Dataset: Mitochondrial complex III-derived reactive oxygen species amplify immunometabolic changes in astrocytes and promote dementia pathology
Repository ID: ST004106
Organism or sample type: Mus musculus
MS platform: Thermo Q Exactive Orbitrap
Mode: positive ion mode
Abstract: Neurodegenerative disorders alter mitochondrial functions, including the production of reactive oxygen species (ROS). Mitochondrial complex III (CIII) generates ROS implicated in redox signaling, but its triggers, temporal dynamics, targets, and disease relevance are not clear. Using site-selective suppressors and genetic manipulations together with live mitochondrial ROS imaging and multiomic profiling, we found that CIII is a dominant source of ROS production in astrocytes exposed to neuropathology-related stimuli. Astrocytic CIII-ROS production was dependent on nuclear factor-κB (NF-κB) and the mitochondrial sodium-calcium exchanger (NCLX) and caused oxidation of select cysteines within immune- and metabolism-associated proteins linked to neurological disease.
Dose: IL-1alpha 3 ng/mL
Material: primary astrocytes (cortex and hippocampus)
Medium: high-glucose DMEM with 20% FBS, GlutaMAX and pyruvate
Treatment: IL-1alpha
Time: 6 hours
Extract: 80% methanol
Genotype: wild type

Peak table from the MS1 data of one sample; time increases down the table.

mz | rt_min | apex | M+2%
197.000 | 3.20 | 9.4e4 | -
112.539 | 3.20 | 3.8e4 | -
243.064 | 3.22 | 2.3e5 | -
96.048 | 3.22 | 1.8e5 | -
204.035 | 3.22 | 1.0e5 | -
203.183 | 3.22 | 4.6e4 | -
215.157 | 3.22 | 3.9e4 | -
226.049 | 3.22 | 3.8e4 | -
239.025 | 3.25 | 1.1e5 | -
226.939 | 3.25 | 4.6e4 | -
101.003 | 3.25 | 3.7e4 | -
94.032 | 3.29 | 1.7e5 | -
121.047 | 3.29 | 4.3e4 | -
155.092 | 3.33 | 3.7e4 | -
164.082 | 3.42 | 9.0e4 | -
124.052 | 3.42 | 9.0e4 | -
118.089 | 3.44 | 5.7e4 | -
336.289 | 3.46 | 6.4e4 | -
230.247 | 3.48 | 4.1e4 | -
167.048 | 3.51 | 4.1e5 | -
80.948 | 3.55 | 7.8e4 | -
144.927 | 3.59 | 5.2e4 | -
107.967 | 3.66 | 4.7e4 | -
150.058 | 3.66 | 4.2e4 | -
167.092 | 3.70 | 1.8e5 | -
184.030 | 3.73 | 5.2e4 | -
260.185 | 3.75 | 3.0e5 | -
128.953 | 3.75 | 2.1e5 | -
79.029 | 3.75 | 2.0e5 | -
204.993 | 3.77 | 7.0e4 | -
188.091 | 3.84 | 5.3e4 | -
261.188 | 3.86 | 4.4e4 | -
245.099 | 3.90 | 1.7e5 | -
223.117 | 3.95 | 9.9e4 | -
240.144 | 3.95 | 5.6e4 | -
302.196 | 3.97 | 7.8e4 | -
182.033 | 4.04 | 1.2e5 | -
258.169 | 4.04 | 4.7e4 | -
151.071 | 4.10 | 4.7e4 | -
170.095 | 4.12 | 1.4e5 | -
